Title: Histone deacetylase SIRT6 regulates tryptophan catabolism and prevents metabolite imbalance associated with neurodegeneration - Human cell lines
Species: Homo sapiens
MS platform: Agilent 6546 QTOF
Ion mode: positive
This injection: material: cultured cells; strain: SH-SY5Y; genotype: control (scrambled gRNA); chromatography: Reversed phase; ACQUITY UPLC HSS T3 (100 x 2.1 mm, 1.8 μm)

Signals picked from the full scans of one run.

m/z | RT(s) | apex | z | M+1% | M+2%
687.542 | 881 | 1.5e4 | 1 | 51 | -
812.540 | 883 | 1.2e5 | 1 | 50 | 15
788.614 | 883 | 1.0e5 | 1 | 49 | -
704.522 | 883 | 9.1e4 | 1 | 47 | 26
813.682 | 883 | 8.0e4 | 1 | 54 | 28
762.599 | 883 | 6.3e4 | 1 | 50 | -
758.567 | 883 | 5.6e4 | 1 | 51 | -
725.508 | 883 | 5.2e4 | 1 | 65 | 20
720.552 | 883 | 4.3e4 | 1 | 42 | -
690.505 | 883 | 4.3e4 | 1 | 42 | 28
752.519 | 883 | 4.1e4 | 1 | 42 | -
756.552 | 883 | 4.1e4 | 1 | 49 | -
816.646 | 883 | 3.9e4 | 1 | 57 | -
103.955 | 883 | 3.7e4 | - | - | -
788.541 | 883 | 3.6e4 | 1 | 51 | -
780.479 | 883 | 3.6e4 | 1 | 51 | -
688.490 | 883 | 3.5e4 | 1 | 41 | -
782.494 | 883 | 3.5e4 | 1 | 51 | -
784.582 | 883 | 3.3e4 | 1 | 49 | -
716.520 | 883 | 3.1e4 | 1 | 46 | -
787.667 | 883 | 3.0e4 | 1 | 58 | -
754.533 | 883 | 2.8e4 | 1 | 46 | -
291.229 | 883 | 2.7e4 | - | - | -
314.305 | 883 | 2.7e4 | - | - | -
801.683 | 883 | 2.4e4 | 1 | 55 | -
782.566 | 883 | 2.2e4 | - | - | -
836.540 | 883 | 2.2e4 | 1 | 50 | -
661.526 | 883 | 2.2e4 | 1 | 46 | -
784.508 | 883 | 2.1e4 | - | - | -
748.619 | 883 | 2.1e4 | - | - | -
678.505 | 883 | 2.0e4 | - | - | -
143.959 | 883 | 1.9e4 | - | - | -
317.114 | 883 | 1.9e4 | - | - | -
697.478 | 883 | 1.9e4 | - | - | -
810.596 | 883 | 1.8e4 | 1 | 48 | -
810.524 | 883 | 1.8e4 | 1 | 56 | -
748.580 | 883 | 1.8e4 | - | - | -
60.050 | 883 | 1.8e4 | - | - | -
149.023 | 883 | 1.7e4 | - | - | -
718.534 | 883 | 1.7e4 | 1 | 51 | -
